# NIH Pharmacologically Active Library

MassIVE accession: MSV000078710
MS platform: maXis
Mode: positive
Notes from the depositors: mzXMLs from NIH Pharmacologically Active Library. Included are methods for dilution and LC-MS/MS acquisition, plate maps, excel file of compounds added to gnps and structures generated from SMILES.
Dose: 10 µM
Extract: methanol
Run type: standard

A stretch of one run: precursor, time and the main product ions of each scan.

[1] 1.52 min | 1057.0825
-----
943.9983 100
136.0688 73
904.8828 32
104.1171 29
944.9576 27
675.9973 26
846.1064 25
137.0741 25
810.6779 23
702.7676 23
686.6785 21
959.3716 19
920.1540 18
945.0432 18
789.9484 17
945.9857 17
432.6971 16
472.8309 15
-----

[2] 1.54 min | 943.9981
-----
943.9887 100
424.4813 28
451.4945 21
507.4958 18
897.6594 18
590.7819 16
377.4614 15
442.4680 15
481.4916 15
742.8752 15
338.8412 14
403.8938 14
617.2433 13
713.1208 13
759.6170 13
845.9563 13
762.6755 12
498.8214 11
-----

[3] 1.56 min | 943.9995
-----
943.9887 100
428.9218 37
699.9905 29
423.4284 28
678.0591 26
718.2115 25
449.4671 23
711.5171 23
789.9643 22
588.8729 21
511.1794 20
712.7280 20
716.6708 20
796.4105 20
818.5350 20
655.9619 20
772.0155 20
222.1444 19
-----

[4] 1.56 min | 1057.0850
-----
136.0748 100
943.9932 71
1039.9489 37
945.0060 26
140.0802 23
545.9044 17
139.0480 16
273.9616 16
946.0126 15
995.9136 13
944.2735 13
639.9828 12
483.6867 11
943.0052 9
138.0243 8
677.9762 8
921.9671 8
949.1911 6
-----

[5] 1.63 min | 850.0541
-----
807.9977 100
675.9938 43
809.0069 41
319.9193 33
815.0142 32
699.6326 31
438.8842 30
236.9607 28
307.9719 28
56.0443 28
675.9515 28
508.8287 27
518.7673 27
695.9943 27
807.9158 27
121.9414 26
134.9851 26
351.0693 26
-----

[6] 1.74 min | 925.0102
-----
922.0109 100
923.0131 36
789.9879 14
677.9745 8
678.9791 7
565.9705 5
790.9954 5
925.0204 3
341.9331 3
545.9586 3
250.9181 3
657.9785 2
413.9269 2
229.9101 2
566.9399 2
321.9270 2
655.9586 2
-----

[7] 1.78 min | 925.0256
-----
922.0104 100
923.0165 39
789.9949 12
565.9652 9
677.9753 8
453.9529 7
454.9414 4
433.9460 4
321.9252 3
657.9661 3
566.9396 3
925.0127 3
341.9356 3
790.9836 3
679.0049 3
175.9879 2
790.0944 2
359.9427 2
-----

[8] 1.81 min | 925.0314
-----
922.0118 100
923.0115 26
677.9799 11
789.9921 8
545.9628 3
565.9589 2
566.9709 2
321.9290 2
678.0756 2
-----

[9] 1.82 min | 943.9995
-----
442.4773 100
276.8947 87
442.9840 72
185.0429 68
757.6055 60
928.5903 60
760.8137 58
656.2167 57
902.0003 55
621.1364 53
615.7709 52
941.7919 52
396.8887 50
788.4993 47
796.2812 47
787.6556 40
745.0851 38
317.9039 37
-----

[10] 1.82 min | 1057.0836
-----
943.9875 100
136.0721 78
944.9878 33
226.9550 28
945.9895 21
758.1479 19
690.9050 17
329.2310 17
1039.9353 16
929.5610 15
977.9311 15
945.0565 14
554.2319 14
1021.9086 14
946.0130 13
663.2202 13
1019.9562 13
594.3868 12
-----

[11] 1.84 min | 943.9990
-----
943.9921 100
498.5002 18
107.9597 18
592.8009 17
891.2664 15
903.5667 14
779.5933 14
763.4012 12
818.6712 12
450.8646 12
713.6631 12
941.4922 12
545.7227 11
840.6447 11
574.7490 11
881.9739 11
902.0052 11
343.2113 10
-----

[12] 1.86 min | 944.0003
-----
943.9886 100
511.1523 42
424.4609 32
802.8602 31
451.4836 29
312.9656 28
762.6373 28
670.6834 27
395.4744 27
396.4764 25
677.9708 25
315.1807 23
902.9867 23
135.0081 22
773.9465 21
801.2255 20
878.2601 20
329.8271 19
-----

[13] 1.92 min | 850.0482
-----
808.0027 100
808.9722 41
191.0692 35
209.9869 35
452.9466 27
503.9648 27
676.0757 27
675.9939 25
500.9934 25
257.9454 24
564.9857 24
607.7176 24
561.9762 23
292.9179 23
495.3428 23
543.9996 21
762.3848 21
808.1138 21
-----

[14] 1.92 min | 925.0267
-----
922.0074 100
923.0132 27
789.9860 13
677.9761 11
433.9457 5
791.0018 5
321.9292 4
565.9646 4
925.0215 4
453.9534 3
341.9331 3
248.9235 2
923.2443 2
808.9684 2
792.0244 2
-----

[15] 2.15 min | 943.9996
-----
943.9910 100
382.0537 29
442.4729 29
93.0145 28
499.0081 26
612.2100 25
772.7177 24
528.5500 24
424.4568 22
498.5192 21
741.3517 21
175.9863 20
639.8969 20
902.9727 19
731.7693 19
471.9574 17
702.6836 16
784.1179 16
-----

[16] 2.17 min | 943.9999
-----
943.9883 100
433.5051 27
548.9497 20
389.9761 19
548.7305 19
389.7089 19
609.6913 18
567.7278 18
498.4704 17
591.5079 17
458.1459 16
442.4688 15
677.9500 14
766.3297 14
415.8042 13
418.9229 13
599.9654 13
887.3196 13
-----

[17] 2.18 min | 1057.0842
-----
943.9810 100
136.0728 19
748.6367 14
272.9215 14
136.0485 11
927.5836 11
135.0035 9
945.4600 9
729.9238 9
945.0113 9
782.9925 6
946.2007 6
1020.9541 6
725.7785 5
948.2712 4
381.7737 3
-----

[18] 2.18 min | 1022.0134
-----
944.0068 100
101.0071 46
944.9911 40
1001.9395 38
575.7277 34
300.8600 23
761.5218 21
677.9396 21
875.3192 21
790.6354 19
173.2040 18
652.7592 18
944.5912 17
920.6014 16
939.4660 16
702.7523 16
946.0293 16
562.7027 14
-----

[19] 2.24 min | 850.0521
-----
808.0010 100
675.9786 40
780.8664 19
356.9671 19
471.9920 18
694.0105 18
411.9293 17
176.9964 16
360.0837 16
585.9879 16
781.2001 16
808.9902 16
809.0449 14
754.6936 13
801.8508 13
243.9415 13
319.9368 13
635.9608 13
-----

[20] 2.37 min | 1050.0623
-----
129.0524 100
127.8938 52
127.0825 46
488.8791 37
386.1732 34
812.6297 33
1024.0863 31
833.6315 28
1007.9469 27
1047.9041 26
441.8456 25
863.9335 25
943.9559 25
823.5712 23
920.6143 19
985.2961 19
616.9720 18
998.5349 17
-----

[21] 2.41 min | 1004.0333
-----
943.9792 100
277.1000 44
729.5905 41
438.9924 35
528.0148 35
922.0332 34
359.2496 32
827.0239 32
696.3720 31
877.9592 31
654.7234 27
394.1060 26
576.2435 26
944.9460 22
580.7481 20
945.0194 18
968.8028 12
546.2949 8
-----

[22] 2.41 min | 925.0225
-----
922.0086 100
923.0114 32
677.9599 13
789.9834 7
565.9661 7
790.9966 5
433.9377 4
321.9319 3
545.9513 3
339.9314 3
329.9681 3
362.9371 3
247.0100 3
678.9894 2
655.9871 2
792.0007 2
675.9992 2
457.7923 2
-----

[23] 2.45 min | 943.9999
-----
943.9905 100
901.9967 30
746.9979 23
498.4922 22
931.4664 21
657.9915 18
749.2844 18
807.9714 17
748.5981 17
693.7794 16
715.6473 16
838.1359 16
728.6495 14
789.9746 14
711.6755 14
920.7820 13
586.7683 12
151.0473 10
-----

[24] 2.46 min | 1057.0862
-----
943.9857 100
136.0737 93
525.4564 36
114.1020 35
735.4292 32
140.0659 26
995.9557 25
543.8643 24
944.9685 23
729.4125 22
945.9889 21
946.9961 21
680.3303 20
789.9619 20
833.7567 20
951.0060 20
675.1178 19
644.6833 18
-----

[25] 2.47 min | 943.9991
-----
943.9919 100
402.3192 26
532.8183 26
132.9852 23
862.4060 20
498.5005 19
386.4660 18
443.1009 18
433.4758 17
693.6378 17
397.8922 16
797.5222 15
413.9310 15
505.7126 14
764.7597 14
570.7190 12
901.9515 12
796.7579 11
-----

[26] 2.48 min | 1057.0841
-----
945.0013 100
943.9869 98
136.0718 90
154.0858 50
137.0857 44
456.2220 40
894.9299 37
132.0984 36
457.8218 32
565.9600 32
946.0103 32
502.8923 31
642.6686 31
133.9832 30
942.7258 30
251.9421 29
796.8871 29
675.1385 28
-----

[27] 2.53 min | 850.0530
-----
807.9943 100
808.9938 28
638.2165 24
438.9007 21
451.9642 21
543.9467 21
660.2198 21
675.9687 18
771.1086 18
519.8102 17
431.9484 17
321.1699 16
222.9074 15
359.9478 15
590.4290 15
746.4709 15
348.9616 13
563.9640 13
-----

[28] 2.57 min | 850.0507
-----
807.9920 100
675.9616 41
721.8322 31
523.9752 30
559.8641 28
411.9374 28
92.0037 27
583.9748 26
431.9443 25
462.9554 24
677.9968 23
695.9625 23
521.9361 22
678.9403 20
441.0257 20
547.1559 20
609.0870 20
451.9515 19
-----

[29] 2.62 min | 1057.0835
-----
943.9886 100
136.0718 64
944.9886 26
137.0765 22
156.9552 14
945.0648 12
944.1082 11
1005.5086 11
945.9794 10
973.7839 10
572.1278 9
776.6232 9
823.6620 9
848.8361 9
946.3723 9
831.7816 9
906.1114 9
856.6359 9
-----

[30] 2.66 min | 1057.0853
-----
943.9899 100
136.0735 63
944.9919 28
610.6205 18
871.3491 18
705.2502 17
217.0801 16
543.8183 15
505.3103 14
1021.9594 14
617.5699 13
942.8855 13
1038.7616 13
945.9866 12
701.8452 12
800.0204 12
945.1114 11
945.4531 10
-----

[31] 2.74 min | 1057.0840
-----
943.9728 100
136.0731 92
944.9584 51
944.0869 36
944.9967 29
238.7563 26
570.4865 25
413.2635 22
242.1048 21
694.0001 21
616.7442 21
137.0672 20
412.9318 20
754.7648 18
942.5187 18
805.7784 18
397.2297 16
995.9446 15
-----

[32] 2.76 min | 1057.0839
-----
943.9941 100
944.9706 36
945.0191 34
114.1021 29
136.0719 22
785.8970 19
611.7277 16
784.4135 16
945.9622 15
789.9813 15
881.0110 15
645.9277 14
310.0325 13
871.4550 13
808.0400 12
927.8323 12
1039.9231 12
312.9939 11
-----

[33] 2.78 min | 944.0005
-----
943.9909 100
659.7500 45
480.1436 44
141.0927 41
469.2982 40
622.9536 40
442.4734 39
434.3347 38
546.9515 36
621.0921 36
902.0120 33
572.7854 28
570.8150 26
696.8139 26
903.0113 26
513.1300 25
678.0076 25
563.9692 24
-----

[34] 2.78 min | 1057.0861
-----
944.0049 100
136.0744 68
944.9865 52
945.9995 26
328.6609 25
140.0685 21
114.0937 21
137.0790 21
622.7052 21
790.1549 18
944.1272 18
813.6683 17
946.9057 15
707.6736 14
814.9576 14
605.7666 13
832.7813 13
943.3140 12
-----

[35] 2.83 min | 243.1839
-----
102.0917 100
123.1169 33
128.1056 14
124.1217 14
70.0101 8
103.0969 8
171.0315 8
171.0992 8
57.9541 8
121.0988 8
206.9236 8
158.9162 7
95.0875 7
111.9123 7
164.1422 7
205.1067 7
125.8425 7
55.9609 6
-----

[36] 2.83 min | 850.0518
-----
807.9977 100
790.7700 18
811.0244 16
247.9400 15
563.9689 15
732.3188 14
800.6511 13
561.1271 12
411.9456 12
352.8727 12
635.9610 12
276.8616 11
299.9218 11
455.3089 11
456.9539 11
451.9571 11
373.9702 10
693.9846 10
-----

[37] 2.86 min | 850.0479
-----
807.9961 100
808.9965 29
133.9906 25
587.1836 25
638.8604 23
289.9550 22
593.0629 21
407.0240 20
591.1547 20
432.0768 19
793.2737 19
695.9679 18
675.7599 18
739.9924 18
790.9155 18
411.9294 17
441.0090 17
598.1729 17
-----

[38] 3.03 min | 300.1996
-----
143.0928 100
202.1086 97
123.1185 77
128.0416 66
216.1232 64
99.0436 59
227.1389 57
143.1164 56
198.8921 54
144.0633 51
87.9170 48
126.0592 47
159.0708 45
144.8838 44
93.0664 43
115.0417 43
145.0505 43
116.1069 42
-----

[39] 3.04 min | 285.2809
-----
145.0475 100
99.0444 85
202.1034 74
143.0998 72
123.1169 57
198.9707 54
175.0714 50
147.0625 47
141.0335 46
209.1283 45
245.1368 43
184.0911 42
127.0376 41
233.0978 41
254.8985 41
146.0481 36
245.1617 35
126.0526 33
-----

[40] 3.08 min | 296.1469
-----
159.0685 100
203.0795 78
178.0786 66
128.0469 58
202.1034 56
205.1154 54
80.0612 53
144.0691 52
191.0940 52
115.0375 51
143.0927 51
285.1693 51
236.0601 50
145.0481 45
202.0792 45
104.0503 44
123.1211 44
198.8867 44
-----

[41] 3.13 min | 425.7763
-----
202.1069 100
123.1154 85
284.2057 44
147.1397 43
203.1014 40
285.1809 39
228.1229 35
311.2568 35
184.1532 34
220.9328 34
324.2161 34
184.1272 33
267.2564 33
184.0101 32
385.7155 30
156.0962 29
359.2421 29
170.0776 28
-----

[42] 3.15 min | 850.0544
-----
807.9984 100
431.9524 27
289.9379 27
597.7053 26
339.9261 25
101.0271 24
572.7228 24
655.9447 23
321.9156 22
348.9615 22
809.0489 22
447.2332 21
175.9863 19
166.1602 19
245.1491 19
451.9471 19
594.9835 19
241.0653 18
-----

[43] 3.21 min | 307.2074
-----
202.1037 100
145.0508 91
123.1155 65
149.0143 62
116.1072 60
99.0445 57
203.1135 52
216.1224 49
162.0807 48
123.0436 43
228.1229 42
185.0591 35
162.0973 33
146.1184 32
153.0157 32
165.1126 31
159.0694 30
279.1681 28
-----

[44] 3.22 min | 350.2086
-----
202.1089 100
143.0927 75
99.0440 69
125.1028 65
145.0433 65
216.1196 56
123.1168 46
102.0891 38
136.9834 36
167.1298 36
243.1341 36
229.1302 35
102.0239 34
142.1324 34
220.0491 34
178.0174 32
95.0759 30
240.1608 29
-----

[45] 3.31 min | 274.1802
-----
185.1174 100
198.1345 30
274.1761 30
234.1246 28
171.1045 28
234.9460 26
156.0565 26
182.0875 22
191.9506 20
226.1163 20
46.9314 19
157.0925 19
184.1099 19
159.9744 18
91.0540 18
169.0876 17
128.0559 15
181.0871 15
-----

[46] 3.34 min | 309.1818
-----
167.0864 100
152.0613 54
165.0678 48
119.1400 28
121.1076 28
135.0267 26
140.9201 24
162.9586 22
164.9669 22
168.9375 22
216.1165 21
97.9462 20
164.0632 19
99.0405 18
120.0498 18
239.1195 16
202.0992 15
123.1157 15
-----

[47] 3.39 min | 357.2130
-----
234.1259 100
202.1072 71
123.1236 63
143.0930 57
216.1220 42
115.0380 42
144.0680 32
145.0598 31
227.9034 31
159.0601 28
140.1422 27
126.0479 26
99.0404 25
228.1168 24
235.1380 24
129.0894 23
247.1319 23
135.1145 21
-----

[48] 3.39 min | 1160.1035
-----
239.0877 100
612.7960 14
181.0494 13
114.9562 13
545.9505 13
943.9426 12
237.0770 11
239.1346 11
242.0737 11
241.0559 11
244.9372 10
685.4380 10
256.0531 9
235.0892 9
238.1477 9
975.6724 9
1059.4868 9
159.9717 9
-----

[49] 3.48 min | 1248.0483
-----
943.9865 100
217.0743 32
918.2058 32
658.4926 29
796.4835 29
327.0678 24
418.8619 24
132.9899 23
935.6756 23
317.1910 23
1051.0242 22
327.0354 21
272.1035 20
293.1700 20
869.8047 20
944.5058 20
378.0109 19
941.2545 19
-----

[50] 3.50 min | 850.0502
-----
807.9995 100
633.3688 27
395.4112 25
809.0872 25
155.0957 22
259.0815 22
308.1571 21
444.5228 21
319.9299 21
635.4443 21
809.0209 20
540.8984 20
588.9019 20
810.0414 20
185.9510 18
581.7417 18
447.2714 18
675.9562 18
-----

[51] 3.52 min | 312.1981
-----
167.0850 100
166.0725 22
152.0616 21
165.0722 17
168.0868 16
239.1020 11
167.0234 6
101.0232 6
116.0257 5
101.1253 5
116.1094 5
153.0723 5
54.9058 5
165.0947 5
128.0581 5
72.9378 4
118.1276 4
158.9589 4
-----

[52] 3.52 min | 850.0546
-----
807.9879 100
808.0018 68
787.6667 47
675.9893 35
424.8958 34
245.9476 32
810.0237 31
151.9392 30
584.9479 30
471.9792 29
413.2676 28
467.7814 28
695.9731 28
268.8237 28
798.5800 27
563.9783 26
440.0106 25
675.9513 25
-----

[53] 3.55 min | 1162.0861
-----
241.0695 100
943.9871 38
945.0021 35
240.0990 22
861.6353 22
159.0641 21
723.5978 20
604.7231 19
181.0519 19
934.9936 18
755.0491 18
994.6008 18
804.4568 17
1138.8154 17
90.9434 16
160.8237 16
386.2433 16
242.0808 16
-----

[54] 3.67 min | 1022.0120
-----
943.9959 100
275.0961 45
139.0551 44
729.3489 40
441.8956 39
677.0645 39
842.7991 37
780.5388 36
389.0218 35
840.7145 33
945.6135 33
746.6235 32
689.8906 31
780.6834 31
472.4421 26
470.2125 25
582.8512 23
766.7545 22
-----

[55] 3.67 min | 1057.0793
-----
943.9857 100
136.0706 48
965.5908 30
137.0719 28
945.0505 28
558.7629 24
738.8669 24
880.3734 24
469.5265 23
140.0708 22
722.8060 22
943.7294 22
661.7348 21
946.0024 21
885.4120 20
718.6917 20
159.0618 19
699.6642 19
-----

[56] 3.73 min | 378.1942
-----
170.0472 100
209.1544 53
153.0197 39
167.1260 37
128.0246 29
111.0927 26
172.0446 26
319.1424 24
178.0147 23
125.1075 21
184.1569 21
195.0458 20
123.0891 19
155.0147 19
103.8919 18
240.9294 17
255.0701 17
101.8892 15
-----

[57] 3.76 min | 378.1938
-----
125.1062 100
209.1552 73
170.0451 63
107.0973 44
320.8419 40
333.1793 39
98.0960 38
153.0334 38
183.0448 36
138.1225 34
320.1792 34
211.9005 33
145.0516 32
219.9871 31
375.2493 31
235.0986 30
167.1392 29
178.9028 29
-----

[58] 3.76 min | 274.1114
-----
234.1271 100
91.0560 67
181.0924 23
218.1107 23
98.0585 22
117.0666 22
232.1083 21
184.1162 20
157.0875 20
185.1241 19
82.9939 18
97.1364 17
173.1098 17
183.9453 17
185.0781 17
250.9357 17
78.9219 17
152.9541 17
-----

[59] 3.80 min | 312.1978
-----
167.0849 100
152.0601 28
168.0881 20
165.0685 20
166.0749 12
239.1047 8
240.1089 5
153.0656 5
167.2001 3
118.1198 3
86.9214 3
141.0632 3
166.0192 3
100.1114 3
128.0634 3
133.9050 3
139.0152 3
112.9803 3
-----

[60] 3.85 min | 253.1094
-----
153.0235 100
170.0495 43
125.1074 28
81.0508 20
98.0979 20
155.0287 18
135.1169 18
154.0226 18
151.0034 17
172.0413 17
126.0140 16
147.1035 16
150.0170 16
174.9266 16
128.0267 15
204.0961 15
117.0420 15
142.1341 15
-----

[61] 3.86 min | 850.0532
-----
807.9976 100
809.0082 59
810.0124 30
553.9930 29
227.9246 28
527.8732 27
525.8266 25
675.9711 25
380.0103 24
543.9391 24
416.8765 23
589.7861 23
808.5663 22
496.8409 22
661.8166 22
308.9436 21
451.1607 21
656.1505 21
-----

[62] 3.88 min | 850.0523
-----
807.9955 100
675.9695 32
216.9483 24
543.9996 23
359.9481 22
268.0086 20
223.0472 19
156.8631 18
409.2477 18
523.3242 18
850.0605 18
176.1132 17
580.8349 17
135.0059 17
304.8469 17
779.7606 16
288.0063 16
319.9406 16
-----

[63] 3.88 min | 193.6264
-----
120.0446 100
150.0899 53
190.1092 52
109.0681 47
134.0613 43
131.0607 41
121.0501 38
118.0644 38
175.0856 38
119.0674 26
136.0782 24
114.0979 19
160.0759 18
92.0153 16
117.0572 16
124.0738 16
99.9021 15
146.0555 15
-----

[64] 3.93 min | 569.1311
-----
229.0492 100
184.1598 71
336.1702 48
319.1378 41
172.0438 36
170.0486 30
167.1283 29
248.0784 28
246.0794 27
201.1819 26
202.1897 22
153.0171 21
337.1736 21
195.0373 20
66.0897 19
290.0091 19
231.0697 19
263.1048 19
-----

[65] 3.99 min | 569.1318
-----
229.0501 100
231.0515 68
246.0789 48
204.0522 27
152.9516 24
333.0761 23
221.0725 22
265.1037 22
248.0760 21
247.0775 21
398.0862 19
223.0887 17
267.9531 17
434.8365 15
400.0828 15
104.9495 14
202.0257 14
187.0288 14
-----

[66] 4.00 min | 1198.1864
-----
234.1263 100
277.1690 50
235.1302 23
278.1737 19
178.8442 9
255.7890 8
126.8963 8
125.9273 7
259.0493 7
248.1500 7
231.0512 7
897.5286 7
53.8973 7
238.0496 7
221.2168 6
257.9709 6
276.8981 6
197.8213 6
-----

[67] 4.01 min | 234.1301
-----
91.0535 100
218.0958 20
143.0727 19
234.1268 10
219.0989 9
130.0615 6
50.9306 6
60.9931 6
92.0582 6
228.0299 6
91.0195 6
141.0667 6
191.0912 6
189.0689 5
122.0799 5
-----

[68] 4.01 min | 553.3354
-----
234.1280 100
235.1306 27
277.1700 22
278.1754 3
91.0526 3
236.1352 3
248.1428 3
-----

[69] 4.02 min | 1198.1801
-----
234.1255 100
277.1694 34
235.1313 18
278.1703 17
192.0278 8
981.6011 8
248.1439 6
825.4228 6
174.8241 6
329.2421 5
53.9119 5
234.1749 5
234.0713 5
799.3287 5
144.1350 4
216.9835 4
267.8653 4
595.2220 4
-----

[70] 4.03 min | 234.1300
-----
91.0544 100
218.1012 40
102.0540 29
146.0914 29
130.0728 23
143.0688 22
71.0330 21
92.0534 21
156.0838 20
99.1158 19
191.0939 19
106.0637 18
113.0461 17
141.0714 17
202.0766 15
216.0755 15
142.9546 15
205.0725 15
-----

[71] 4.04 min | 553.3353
-----
234.1257 100
277.1674 29
235.1294 20
248.1419 10
109.9210 7
341.2160 7
117.9568 7
91.0574 6
495.9631 6
213.0029 6
324.2269 6
451.9432 6
153.9823 6
150.0121 6
292.3118 5
230.9302 5
233.1313 5
275.9087 5
-----

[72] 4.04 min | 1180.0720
-----
259.0561 100
943.9927 35
944.9922 26
458.3293 15
259.1295 14
234.1656 14
829.2524 14
693.4185 14
51.0315 13
278.0717 13
245.0932 13
642.6592 12
636.7142 12
676.0549 12
1051.7924 12
833.4186 11
591.1209 11
355.1196 11
-----

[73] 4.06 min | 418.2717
-----
194.1154 100
226.1395 84
109.0617 67
275.8856 42
234.1839 36
91.0422 35
227.1475 35
109.0380 32
190.1112 32
273.0696 31
328.0260 31
331.2240 29
331.0248 28
110.0630 28
334.2555 28
302.9905 27
358.0775 27
214.1227 26
-----

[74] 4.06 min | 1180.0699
-----
259.0587 100
260.0585 49
943.9955 49
259.1295 33
635.7102 30
262.1465 27
413.2596 27
580.8444 25
728.7148 25
835.6898 25
807.6895 23
961.0688 23
760.4680 22
879.6353 22
971.1154 22
658.7175 21
981.0396 21
1145.4550 20
-----
